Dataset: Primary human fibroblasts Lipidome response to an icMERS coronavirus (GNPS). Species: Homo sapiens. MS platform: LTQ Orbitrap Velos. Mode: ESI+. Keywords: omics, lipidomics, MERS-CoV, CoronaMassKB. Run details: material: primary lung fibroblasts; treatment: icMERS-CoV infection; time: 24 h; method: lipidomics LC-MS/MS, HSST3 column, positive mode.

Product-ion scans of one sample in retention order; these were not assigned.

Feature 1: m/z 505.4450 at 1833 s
505.4451: 999
393.3205: 342
281.1953: 190
351.3224: 74
239.1973: 14
433.4009: 14
140.1066: 13
490.4215: 12
310.2816: 9
108.0444: 9
109.1012: 5

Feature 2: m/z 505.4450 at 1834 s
393.3534: 999
281.2135: 261
487.4803: 79
488.4086: 41
351.3376: 39
394.1701: 21
490.5371: 19
445.3595: 11
239.2365: 11
447.4243: 10

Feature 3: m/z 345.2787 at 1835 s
201.0964: 999
327.2882: 128
219.1116: 102
173.1136: 41
328.2826: 30
309.3610: 27
261.2261: 25
203.0061: 21
289.1699: 21
215.1358: 20
177.1756: 18
229.0864: 18
243.1890: 17
287.3188: 15
187.1806: 15
271.2385: 15
205.2218: 14
149.1564: 14
217.2722: 14
163.1468: 14
223.2262: 14
247.1587: 12
317.3176: 12
245.2754: 11
259.2570: 11
299.3642: 10
285.3237: 10
191.2467: 10

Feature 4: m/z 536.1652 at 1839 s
299.0612: 999
281.0506: 579
149.0445: 486
415.0356: 434
344.9754: 195
359.0276: 156
167.0551: 136
221.0837: 104
223.0630: 100
341.0171: 73
310.2816: 67
239.0941: 59
326.9645: 41
507.4563: 35
225.0424: 34
503.1057: 32
309.2780: 29
147.0652: 28
355.0693: 23
104.1069: 22
423.2895: 18
297.0823: 15
488.4118: 13
283.0289: 12
311.2834: 10
399.0020: 10

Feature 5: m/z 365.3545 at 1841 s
348.4148: 999
282.3160: 352
268.2867: 343
296.3307: 325
254.2666: 310
310.3389: 285
240.2481: 280
226.2196: 246
212.2076: 170
198.2538: 108
184.1854: 53
170.1367: 44
347.4161: 35
156.1975: 23
296.9815: 14
320.3821: 10
111.1304: 10

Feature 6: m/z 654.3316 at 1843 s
311.2938: 999
637.3010: 119
133.0857: 74
512.3472: 71
598.2910: 56
95.0855: 56
355.2552: 54
171.1371: 50
173.0032: 47
259.9112: 46
565.1492: 44
114.0300: 44
421.2261: 42
172.1820: 40
307.8905: 40
445.0826: 39
328.2629: 37
128.0571: 35
586.3690: 34
210.8829: 34
489.4013: 33

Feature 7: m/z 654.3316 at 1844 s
637.4695: 999
596.4929: 207
636.5206: 134
311.2719: 67
598.4762: 56
594.3486: 52
635.5810: 39
582.6176: 36
622.5632: 34
610.4736: 31
580.4990: 29
619.6604: 29
638.1650: 29
569.4070: 28
483.7805: 23
591.5804: 23
567.5189: 21
618.7004: 21
560.5500: 21
487.5662: 16
398.3723: 16
588.8751: 15
299.2821: 15
366.1230: 14
467.3523: 14
611.6757: 13
612.4536: 13
556.4455: 13
573.4115: 12
433.2215: 12
595.3929: 12
620.7632: 12
542.5604: 12
541.6682: 11
524.4967: 11
609.5934: 11

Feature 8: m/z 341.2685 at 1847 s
323.3325: 999
267.2808: 523
229.1859: 185
281.2762: 169
117.0250: 130
305.3656: 66
324.3950: 50
253.2956: 32
257.3083: 32
139.1328: 27
282.3368: 25
123.1059: 23
151.1923: 21
141.1701: 19
291.3643: 19
97.1087: 18
219.2426: 16
225.1208: 15
295.3200: 15
153.1837: 15
268.2413: 13
193.1984: 13
213.2390: 13
283.3074: 12
243.2906: 12
173.2010: 12
231.2741: 11
271.2597: 10
169.2050: 10
155.1637: 10
150.1115: 10

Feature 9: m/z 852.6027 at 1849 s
227.1600: 999
199.1264: 527
835.6365: 448
765.6438: 46
487.3934: 46
531.4044: 34
503.4201: 29
834.3514: 25
459.3366: 24
331.2974: 21
271.2787: 15
667.6559: 15
227.8951: 14
681.6080: 12
243.1440: 11
793.6309: 11
637.4602: 11
425.4613: 10

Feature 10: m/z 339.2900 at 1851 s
321.2615: 999
303.2614: 236
279.2671: 105
283.2715: 101
322.3182: 80
267.1521: 67
281.2347: 62
177.1764: 55
293.2632: 52
95.0282: 44
255.2414: 43
307.3169: 42
209.0295: 41
251.2220: 40
297.3132: 40
123.1608: 35
195.1504: 35
225.1736: 33
227.2415: 33
207.1265: 32
213.0390: 32
311.3785: 30
137.1568: 30
237.2833: 29
97.0578: 28
221.1329: 28
167.0250: 27
223.2206: 27
265.1922: 27
254.2610: 26
121.0153: 26
163.2006: 26
199.1873: 25
179.1361: 25
153.1234: 24
83.1163: 24

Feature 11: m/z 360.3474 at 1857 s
191.1061: 999
342.2784: 559
192.1094: 474
116.0523: 149
115.0752: 135
304.0785: 108
268.2993: 50
135.0813: 46
97.0652: 45
206.1543: 40
109.1011: 39
303.0776: 39
316.2655: 36
106.8889: 34
206.1247: 33
125.0966: 33
276.2025: 32
111.1161: 30
296.9485: 28
189.0522: 27
141.1354: 25

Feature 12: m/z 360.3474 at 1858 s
115.0406: 999
360.3487: 609
305.1657: 461
343.2874: 454
342.3991: 328
97.0376: 107
304.1664: 76
127.0679: 66
319.2747: 60
133.0690: 53
325.1265: 46
111.1175: 45
234.2841: 42
123.0836: 41
307.2283: 39
315.3271: 36
179.2312: 33
193.1902: 32
255.3219: 31
139.1266: 28
155.1559: 27
206.1651: 25
263.1484: 25
303.2664: 24
258.2995: 23
302.3289: 23
316.3410: 21
238.2132: 20
129.1167: 19
243.2427: 19
300.3367: 18
318.3192: 17
121.1273: 17
276.3471: 16
220.2637: 16

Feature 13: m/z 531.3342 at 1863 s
475.2589: 999
309.1601: 178
441.2539: 96
443.2333: 55
419.1957: 54
418.2917: 42
401.1858: 32
419.2930: 26
457.2512: 23
109.1006: 22
123.1163: 20
264.9139: 18
345.1199: 18
191.1413: 17
106.8860: 16
363.1304: 16
361.1589: 14
121.1023: 13
206.1649: 13
267.9959: 13
407.2860: 12
302.1487: 11
226.1143: 11
467.0146: 11
98.9083: 11
149.0307: 10

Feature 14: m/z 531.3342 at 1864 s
475.3402: 999
513.4718: 184
441.3105: 60
473.4315: 58
512.4567: 47
514.4341: 43
471.4091: 41
418.3480: 38
499.3668: 37
457.3338: 31
495.3752: 27
496.3166: 24
476.1406: 20
522.8209: 19
487.5101: 18
474.5066: 18
401.3300: 16
377.1620: 16
497.5109: 15
419.4294: 15
486.5885: 15
458.8235: 14
443.4664: 13
405.3028: 12
455.4544: 12
472.4366: 10
341.2443: 10
249.1842: 10
391.3525: 10

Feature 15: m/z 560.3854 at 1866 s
543.4078: 999
542.5311: 829
541.6732: 389
473.3650: 311
525.3929: 221
500.3831: 162
448.4821: 123
475.2985: 118
516.4941: 116
501.4988: 104
524.5113: 80
502.4327: 75
486.3825: 72
397.4627: 66
484.5233: 64
300.9404: 63
513.5502: 57
413.3234: 54
429.5224: 53
304.1361: 52
169.0967: 50
504.2696: 48
551.2512: 47
203.2478: 46
403.3946: 44
458.3857: 44
441.3492: 44
544.5044: 44
503.2450: 43
435.4004: 40
517.4597: 40
375.4460: 40
470.1782: 39
315.3801: 39
386.3307: 38
419.4478: 38

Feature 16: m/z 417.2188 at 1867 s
361.1658: 999
363.2664: 119
375.1808: 96
399.4146: 85
319.1246: 58
305.0972: 47
362.1653: 28
398.3757: 20
400.3617: 19
358.3621: 14
359.4150: 12

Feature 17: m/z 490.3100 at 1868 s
472.3029: 999
473.3658: 513
455.3425: 132
434.3419: 120
430.3420: 97
432.3486: 95
378.4530: 92
427.4295: 91
351.4280: 79
433.4932: 73
371.3583: 66
402.1673: 50
431.3640: 49
405.4171: 46
447.3999: 39
448.3122: 35
416.2495: 34
481.2686: 33
399.4205: 31
364.4243: 29
445.3976: 28
343.2425: 26
377.4537: 26
390.1967: 26
295.2964: 25
446.3642: 24
281.3148: 23
169.1063: 23
264.3039: 23
444.4635: 22
123.1130: 21
245.2553: 21
286.2741: 20
376.3859: 20
151.1248: 20
181.1948: 20

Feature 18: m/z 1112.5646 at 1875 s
1095.9943: 999
1063.9459: 534
309.3325: 531
772.5564: 456
701.4946: 437
1073.4722: 411
857.2275: 382
657.6506: 377
962.6887: 366
1052.5184: 353
972.3041: 318
1023.0398: 302
1069.5527: 249
1033.7334: 226
1082.5974: 204
529.6628: 203
427.4041: 201
712.6890: 199
778.7150: 197
770.9139: 196
1094.0758: 193
981.0707: 173
419.3668: 172
394.1025: 166
1025.4923: 165
1036.4216: 161
982.9670: 150
481.5209: 148
975.7499: 148
1016.3568: 143
1006.8141: 137
1094.9994: 136
496.5653: 134
821.3782: 129
787.8190: 122
373.2677: 119

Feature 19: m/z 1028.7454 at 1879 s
309.2779: 999
213.1477: 473
199.1322: 135
225.1478: 120
109.1010: 26
99.0439: 26
353.3032: 21
119.0853: 21
103.0387: 19
215.1635: 19
135.1165: 18
181.1218: 17
133.0856: 17
121.1008: 14
163.1114: 13
95.0856: 13
291.2685: 12

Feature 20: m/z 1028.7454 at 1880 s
309.2560: 999
979.8029: 297
441.4037: 94
353.3463: 90
213.1305: 87
964.8047: 79
225.1708: 67
979.1665: 66
335.3541: 59
996.9135: 41
947.7183: 36
485.4460: 33
310.1979: 30
927.7393: 25
483.4352: 22
273.2133: 21
943.3712: 19
1011.7563: 18
639.4164: 17
269.1752: 16
345.2430: 16
529.5656: 16
351.3166: 15
617.5475: 15
291.2274: 15
397.4568: 14
615.4761: 13
331.2293: 13
539.3639: 13
489.3904: 12
445.3980: 12
993.8354: 12
965.7726: 12
573.4521: 11

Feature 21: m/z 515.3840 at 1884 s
497.4583: 999
459.3308: 570
498.3460: 273
439.2717: 97
441.3639: 94
403.4193: 91
483.3925: 87
479.5451: 84
473.5028: 83
457.1162: 81
415.2829: 72
455.4857: 53
471.3680: 53
427.3588: 51
327.1621: 48
389.3365: 47
329.2633: 46
452.5378: 45
231.1275: 44
279.2834: 41
496.4483: 40
470.4285: 39
402.7346: 37
311.2631: 37
487.4865: 34
357.3089: 33
480.5451: 33
385.2107: 31
469.4606: 31
307.3159: 30
321.1463: 30
383.4471: 30
239.1364: 29
369.2614: 28
375.3140: 27
277.2587: 27

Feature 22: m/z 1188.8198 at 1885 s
1171.8622: 999
359.2455: 335
945.7522: 170
271.1924: 117
663.4451: 112
1170.4703: 65
487.4928: 60
557.5668: 59
425.3513: 59
375.2234: 57
1172.5031: 56
1072.3246: 55
553.2338: 54
255.2432: 53
513.4169: 53
684.7877: 51
601.7673: 49
531.4982: 42
989.8967: 42
331.2512: 39
645.7135: 39
769.5920: 38
419.2371: 37
1114.7582: 36
421.4714: 36
617.4674: 36
751.5577: 34
535.4990: 34
1101.9885: 34
897.8134: 31
1152.7572: 31
902.0171: 30
447.3855: 30
381.4198: 29
469.3763: 29
355.2993: 29

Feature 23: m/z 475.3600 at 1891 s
419.2244: 999
363.1617: 431
418.2217: 287
362.1589: 262
195.1375: 124
196.1409: 81
306.0961: 73
326.3132: 54
307.0986: 53
361.1559: 52
325.3102: 35
365.1773: 32
109.1011: 23
417.2179: 23
364.1740: 22
320.1126: 18
321.1143: 18
123.1170: 14
149.0598: 14
377.1750: 13
305.0956: 11
151.1477: 10

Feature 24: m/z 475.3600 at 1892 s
458.3757: 999
419.2699: 381
418.2936: 150
457.3268: 86
417.2986: 20
332.2128: 16
325.3766: 14
459.3061: 11

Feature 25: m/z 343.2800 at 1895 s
231.1558: 999
325.3650: 837
118.9905: 278
326.3197: 93
243.2202: 93
287.3198: 90
301.3721: 82
217.2401: 70
101.0492: 69
311.2655: 55
299.2924: 43
245.2755: 43
315.3816: 34
255.2541: 29
259.2551: 28
282.8030: 24
297.2923: 23
285.2550: 20
181.1454: 19
207.2648: 19
183.1423: 18
189.1975: 18
241.2229: 18
163.1548: 18
216.1548: 17
296.3243: 16
221.2617: 16
215.2080: 13
177.1828: 12
213.0059: 12
123.1388: 11
121.0785: 11
127.0944: 10

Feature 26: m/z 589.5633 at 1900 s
571.4691: 999
306.2733: 957
311.3298: 462
529.3106: 264
458.4410: 229
531.4523: 209
557.4681: 195
572.4282: 189
477.5579: 158
501.4245: 148
515.4615: 146
553.6569: 104
519.1292: 89
527.4987: 84
545.3969: 68
504.3957: 67
467.4312: 65
309.2350: 63
513.5441: 61
516.5598: 59
487.4134: 58
554.4110: 57
305.3028: 57
435.5024: 56
369.2620: 56
492.4112: 56
375.3081: 53
470.5206: 52
389.2767: 51
578.1814: 51
249.2687: 50
546.7327: 49
530.2712: 49
385.4471: 48
446.9089: 48
352.9401: 47

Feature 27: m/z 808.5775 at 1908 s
227.1973: 999
199.1429: 607
791.6758: 493
749.7201: 82
790.8715: 75
487.4090: 69
459.3793: 55
228.0204: 33
721.7285: 30
200.0031: 29
623.6725: 27
789.9205: 22
503.4206: 21
184.1136: 19
625.7897: 16
748.7014: 14
531.5085: 12
359.1734: 12
792.5024: 11
723.6729: 11
331.3398: 11

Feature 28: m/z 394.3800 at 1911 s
376.3369: 999
377.3038: 535
336.3477: 110
358.3740: 97
334.2793: 82
366.3833: 67
151.0979: 67
310.3211: 66
350.2986: 64
335.3270: 58
338.3508: 55
194.2044: 48
359.2369: 47
233.2132: 45
308.2957: 43
154.1330: 39
280.3477: 38
292.3171: 38
123.1077: 38
267.3172: 37
296.2758: 37
109.0774: 36
193.2334: 35
349.4267: 35
205.1409: 33
152.1832: 33
321.3474: 31
235.2310: 30
234.2941: 29
165.2052: 28
307.2085: 28
191.2300: 28
137.1124: 27
332.2708: 26
125.0257: 25
207.2209: 25

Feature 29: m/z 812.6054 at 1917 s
199.1685: 999
227.1998: 984
207.9975: 374
605.5480: 104
184.0729: 52
120.9658: 51
627.5302: 46
171.1375: 27
255.2310: 22
133.0856: 13
110.0210: 12
271.2261: 11

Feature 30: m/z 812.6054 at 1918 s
227.1808: 999
199.1042: 548
627.6121: 488
725.6194: 326
605.6844: 270
207.9558: 222
795.6649: 180
714.6735: 130
359.3151: 62
794.6387: 62
271.2478: 46
753.6796: 44
255.2803: 39
331.2970: 33
199.7660: 28
184.1437: 22
454.4475: 22
528.5009: 20
569.5306: 16
752.7620: 15
287.3006: 15
645.7419: 15
403.4047: 14
375.3149: 14
754.5986: 13
727.3574: 13
780.8090: 12
628.7178: 11
726.4618: 11
777.7416: 11

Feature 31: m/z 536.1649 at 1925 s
299.0610: 999
281.0504: 592
149.0444: 532
415.0355: 471
344.9753: 194
359.0277: 149
167.0550: 142
221.0835: 102
223.0629: 96
341.0170: 80
239.0941: 66
326.9645: 47
225.0421: 32
147.0652: 30
503.1044: 28
355.0695: 25
297.0812: 14
363.3356: 13
283.0285: 12
377.3532: 11

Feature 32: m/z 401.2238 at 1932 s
401.2228: 999
345.1605: 243
311.2937: 45
289.0984: 13
312.2974: 12
120.0571: 11
383.3297: 8
340.3564: 7
123.1167: 6
116.1070: 5
149.0593: 5

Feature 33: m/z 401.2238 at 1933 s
345.1919: 999
383.3784: 446
311.2767: 176
346.1942: 111
384.2775: 83
365.3794: 79
382.4508: 74
312.3869: 64
359.3255: 45
275.2109: 40
355.3547: 39
289.1836: 31
257.2451: 31
353.3431: 30
300.2994: 27
343.2545: 25
233.1399: 24
327.2159: 23
299.2867: 21
357.3457: 20
331.2991: 20
283.2849: 19
261.2204: 19
149.0878: 19
373.4066: 19
279.3068: 18
303.3421: 18
313.2738: 17
191.1572: 17
301.2185: 17
271.1303: 17
323.2913: 16
175.1895: 16
269.2809: 16
341.3518: 15
259.1103: 15

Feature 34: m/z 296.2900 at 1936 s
278.2716: 999
198.2113: 895
97.1118: 894
111.1214: 866
184.1716: 847
125.1539: 496
83.0648: 343
279.3470: 268
128.0680: 204
156.1280: 196
139.0504: 160
181.2257: 145
100.1164: 78
114.1411: 72
153.1643: 72
226.9554: 65
208.1273: 64
126.0353: 53
213.0916: 48
239.2443: 46
199.1163: 43
152.1457: 37
137.0374: 36
168.9868: 35
139.9009: 34

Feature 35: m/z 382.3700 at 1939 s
354.4147: 999
364.4128: 280
365.2860: 67
228.2037: 42
336.3594: 31
322.2927: 31
340.3475: 30
308.3857: 27
346.4019: 25
355.2230: 23
323.2740: 18
324.3848: 17
347.4182: 16
325.3333: 15
352.3451: 14
294.3459: 13
298.3071: 13
123.1129: 11

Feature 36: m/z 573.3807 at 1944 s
555.5237: 999
461.4843: 283
556.4493: 249
513.4669: 234
515.4903: 234
512.5521: 189
554.6815: 170
485.4653: 139
517.5068: 105
442.4483: 89
497.4241: 83
423.3918: 79
541.5057: 76
499.4775: 69
514.4605: 67
529.4232: 65
557.1563: 63
545.5502: 60
325.2690: 58
441.2719: 55
475.3577: 54
537.5660: 53
255.2098: 53
385.3639: 52
488.2242: 52
538.4086: 52
457.4382: 48
451.5436: 48
378.7154: 47
367.3003: 46
527.4568: 46
519.6194: 42
209.1212: 42
500.5356: 42
393.3630: 41
320.0854: 41

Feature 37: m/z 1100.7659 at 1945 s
227.1888: 999
1083.8143: 347
359.3300: 104
857.7477: 67
531.3652: 64
901.8320: 46
663.5706: 43
619.4932: 40
271.2610: 36
601.5020: 36
487.4697: 35
469.5184: 32
513.5334: 31
1084.4349: 28
403.4444: 27
331.3042: 24
393.3618: 24
575.5684: 23
315.3539: 23
573.4528: 22
707.6059: 22
287.1858: 20
228.0085: 19
645.7934: 18
814.0554: 16
953.8597: 16
1015.5695: 15
1037.7578: 15
349.2557: 14
491.4014: 14
425.3032: 14
795.6459: 12
856.3359: 12
1078.5897: 12
360.2026: 12
255.2629: 12

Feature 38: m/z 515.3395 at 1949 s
459.2641: 999
441.2542: 322
403.2023: 228
347.1399: 40
385.1898: 30
497.3160: 30
401.2206: 18

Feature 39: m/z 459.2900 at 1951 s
403.2309: 999
402.2265: 332
441.2542: 66
347.1436: 35
346.1642: 26
149.0601: 17
123.1170: 16
401.2202: 16
109.1014: 12

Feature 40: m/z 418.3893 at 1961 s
131.0261: 999
362.2114: 641
400.3594: 405
401.3205: 279
113.0322: 274
155.1161: 54
386.2727: 51
107.0862: 45
358.2565: 42
141.1345: 40
383.2695: 39
361.2277: 38
363.2944: 37
123.0398: 37
179.0848: 36
153.1921: 36
121.1087: 36
360.3667: 35
287.3566: 34
132.1087: 34
344.1161: 32
125.1354: 32
333.4016: 32
97.1145: 32
373.3474: 31
334.3850: 31
111.0617: 29
163.1311: 28
133.1480: 27
286.3476: 27
297.3448: 27
181.0920: 26
296.3427: 26
219.2732: 26
134.9978: 25
388.4452: 25
